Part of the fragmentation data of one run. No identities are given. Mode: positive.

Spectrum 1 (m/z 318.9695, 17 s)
204.0556	53
203.0522	999
191.0399	65
140.9033	78
138.9062	160
135.0027	135
82.9453	257
80.9483	812

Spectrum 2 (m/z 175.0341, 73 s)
175.0338	218
158.9610	137
158.0027	350
146.9611	366
135.9451	189
129.0909	147
128.9507	752
125.0025	999
106.9921	664
97.0078	257

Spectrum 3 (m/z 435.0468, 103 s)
260.0087	436
259.0156	232
258.0118	999

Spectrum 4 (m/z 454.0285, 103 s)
361.0704	65
316.3698	52
279.9934	545
278.9996	135
277.9966	999
96.1086	66
82.1080	62
51.9703	44

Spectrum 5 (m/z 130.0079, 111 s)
125.9610	315
120.0236	236
113.9638	337
107.9506	407
97.0079	999
88.9530	236
84.0812	314
84.0449	425
78.9976	233
72.9377	235

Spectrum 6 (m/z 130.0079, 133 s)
125.9611	298
120.0237	317
113.9639	303
107.9507	317
97.0079	999
87.0045	335
84.0812	436
84.0448	355
78.9976	236
72.9377	189

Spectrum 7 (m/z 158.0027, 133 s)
146.9611	225
135.9452	317
131.9742	231
128.9507	617
125.0025	999
113.9638	674
106.9921	886
97.0079	535
90.9481	166
55.9351	390

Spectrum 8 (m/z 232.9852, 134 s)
232.9851	946
217.0065	34
168.0646	36
154.0319	92
153.0285	999
125.9360	105
96.9224	35
70.0939	31

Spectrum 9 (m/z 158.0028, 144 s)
135.9452	290
131.9742	215
128.9507	476
125.0025	999
113.9638	519
106.9922	883
97.0079	453
90.9770	175
78.9976	179
55.9351	383

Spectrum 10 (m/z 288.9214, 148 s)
281.2973	56
221.7656	64
220.9343	365
210.1794	60
169.0850	82
165.1196	54
164.9201	145
157.8040	50
90.9771	999
60.0193	44

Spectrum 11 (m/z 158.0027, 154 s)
146.9611	187
135.9452	266
131.9742	202
128.9508	465
125.0025	999
113.9639	492
106.9922	824
97.0079	547
90.9771	215
55.9351	301

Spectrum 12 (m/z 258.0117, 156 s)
258.0117	999
212.9793	12
187.9841	5

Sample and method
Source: Homo sapiens
Acquired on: Q Exactive
Material: blood plasma
Study: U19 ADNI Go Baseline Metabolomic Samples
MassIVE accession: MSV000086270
